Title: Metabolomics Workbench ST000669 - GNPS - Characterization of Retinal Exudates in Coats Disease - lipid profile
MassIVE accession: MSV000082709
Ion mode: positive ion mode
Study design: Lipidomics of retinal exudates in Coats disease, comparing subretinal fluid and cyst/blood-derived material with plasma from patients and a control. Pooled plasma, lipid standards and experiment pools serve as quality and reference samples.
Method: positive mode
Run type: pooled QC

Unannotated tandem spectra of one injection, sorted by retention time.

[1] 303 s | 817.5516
strong [> 50 %]:
817.5450
medium [15–50 %]:
219.1742 688.3962 744.4551 800.5126
weak [≤ 15 %]:
163.1117 179.1058 184.0757 203.1407 235.1712 308.1239 346.1764 364.1877 414.1601 470.2296 508.2746 526.2919 576.2610 576.2771 582.3542 632.3339 670.3866 755.4902

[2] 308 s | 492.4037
strong [> 50 %]:
102.1281
medium [15–50 %]:
475.2988 492.4073
weak [≤ 15 %]:
60.0831 251.0406 307.1103 363.1711 419.2332 451.3479 475.1679

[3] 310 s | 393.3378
strong [> 50 %]:
149.0233 150.0265 151.0287 393.3324
weak [≤ 15 %]:
57.0725 65.0409 71.0870 88.1142 113.1318 114.1350 121.0279 122.0299 150.0474 167.0325 168.0375 169.0360 262.1483 263.1552 272.8951 272.9364 279.1451 280.1625 281.1618 286.9809 375.3634

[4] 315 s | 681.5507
strong [> 50 %]:
681.5479
medium [15–50 %]:
622.4775
weak [≤ 15 %]:
59.0628 468.4811 474.4717 492.4765 498.4882 621.3007 622.3139

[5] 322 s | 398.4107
strong [> 50 %]:
59.0629 398.4166
weak [≤ 15 %]:
59.0843 256.9518 256.9711 274.9720 340.3578

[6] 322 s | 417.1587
strong [> 50 %]:
417.1563
medium [15–50 %]:
361.0946
weak [≤ 15 %]:
57.0699 112.0495 135.1132 147.1162 215.1421 229.0064 335.1660 348.2400 357.2441 357.7527

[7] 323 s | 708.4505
strong [> 50 %]:
88.1129 649.4965
medium [15–50 %]:
524.4931 525.5012 621.3464
weak [≤ 15 %]:
184.0714 369.2435 449.2841 474.4592 492.4807 495.4944 525.4818 648.4934 649.4485 678.4922 679.0173

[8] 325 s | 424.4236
strong [> 50 %]:
59.0621 424.4259
weak [≤ 15 %]:
58.8875 133.0787 149.0230 239.1491 389.3087 407.3431 407.3804

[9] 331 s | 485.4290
strong [> 50 %]:
59.0614 485.4301
medium [15–50 %]:
467.3472
weak [≤ 15 %]:
147.1169

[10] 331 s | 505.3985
strong [> 50 %]:
59.0630 505.3957

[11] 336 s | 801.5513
strong [> 50 %]:
219.1737 801.5447
medium [15–50 %]:
784.5222
weak [≤ 15 %]:
203.1435 728.4601

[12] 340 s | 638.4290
strong [> 50 %]:
621.3080
medium [15–50 %]:
509.1825 565.2463
weak [≤ 15 %]:
88.1124 215.1434 223.0506 271.2043 279.1161 335.1755 453.1169 638.4331

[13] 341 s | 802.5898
strong [> 50 %]:
219.1734 220.1773
medium [15–50 %]:
785.5256
weak [≤ 15 %]:
203.1431 729.4633

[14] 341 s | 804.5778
strong [> 50 %]:
219.1737 220.1773
medium [15–50 %]:
184.0728 221.1803 787.5362
weak [≤ 15 %]:
222.1831 731.4844

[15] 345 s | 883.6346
strong [> 50 %]:
883.6255
weak [≤ 15 %]:
100.1125 219.1751 437.1957 446.1606 447.1589 603.5319 604.5335 605.5389 606.5419 664.3188 665.3259 782.5652 823.5097 866.5687

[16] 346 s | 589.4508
strong [> 50 %]:
59.0654
medium [15–50 %]:
165.0889

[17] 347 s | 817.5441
strong [> 50 %]:
219.1742 817.5416
medium [15–50 %]:
730.5390
weak [≤ 15 %]:
179.1060 184.0729 220.1767 235.1689 364.1815 526.2905 576.2670 632.3297 688.3792 688.4039 730.5081 744.4417 744.4736 800.5215 806.4877 806.5135

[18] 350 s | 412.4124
strong [> 50 %]:
412.4134
medium [15–50 %]:
212.2378 227.2026
weak [≤ 15 %]:
88.1138 222.7991 222.9024 230.2487 395.3777 395.3997

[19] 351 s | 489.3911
strong [> 50 %]:
429.3688 489.3936
medium [15–50 %]:
177.0899
weak [≤ 15 %]:
57.0719 59.0621 83.0843 131.0831 135.1180 137.0956 149.0987 151.0727 163.0777 165.0980 173.1300 179.1061 191.1062 191.1417 205.1230 219.1378 221.1601 233.1545 247.1620 261.1895 275.1924 303.2297 317.2614 331.2666 335.1129 377.1288 380.0102 385.3845 401.3673 411.3609 427.0857 437.7494 472.3306

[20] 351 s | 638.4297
strong [> 50 %]:
621.3087
medium [15–50 %]:
509.1821 565.2534 638.4302
weak [≤ 15 %]:
88.1120 223.0483 271.2048 279.1144 335.1753 453.1222 565.2289 621.4692

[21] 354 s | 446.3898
strong [> 50 %]:
165.0906
medium [15–50 %]:
429.3718
weak [≤ 15 %]:
139.0768 140.0777 205.1194 290.2924 308.3011 418.3737 428.3635

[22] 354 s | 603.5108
strong [> 50 %]:
59.0640
medium [15–50 %]:
212.1162 371.2627

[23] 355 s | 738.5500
strong [> 50 %]:
738.5443
medium [15–50 %]:
184.0730 597.4849
weak [≤ 15 %]:
348.3190 555.4728 555.4985 679.4719 703.5295 703.5465 703.5759 703.6273 725.5741

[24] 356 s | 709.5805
strong [> 50 %]:
709.5795
medium [15–50 %]:
650.5084
weak [≤ 15 %]:
496.5026 502.5031 520.5120 526.5142

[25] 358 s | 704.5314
strong [> 50 %]:
184.0736
medium [15–50 %]:
185.0771
weak [≤ 15 %]:
86.0980 125.0009 686.5680 702.3284

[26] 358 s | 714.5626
strong [> 50 %]:
703.5722 714.5557
medium [15–50 %]:
184.0736 542.4904 573.4885 666.4863
weak [≤ 15 %]:
124.9971 502.5031 520.5048 685.0188 704.5497

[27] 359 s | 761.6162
strong [> 50 %]:
703.5735
medium [15–50 %]:
184.0728
weak [≤ 15 %]:
597.4710

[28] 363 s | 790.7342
strong [> 50 %]:
369.3514
medium [15–50 %]:
184.0739 404.3882 607.4677 731.4584
weak [≤ 15 %]:
649.5173 703.5707 756.5518 757.5491 778.5351 780.5452 781.5528 782.5634 783.5701 790.7397

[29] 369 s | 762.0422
strong [> 50 %]:
762.0475
medium [15–50 %]:
184.0741 703.5720
weak [≤ 15 %]:
185.0754 462.7947 500.3137 502.2983 502.3295 502.5070 520.5165 599.4911 621.9286 652.4515 664.2708 682.4370 685.5757 732.4932 732.5214 756.5651 759.5957

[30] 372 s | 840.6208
strong [> 50 %]:
782.5639
medium [15–50 %]:
840.6083
weak [≤ 15 %]:
184.0740
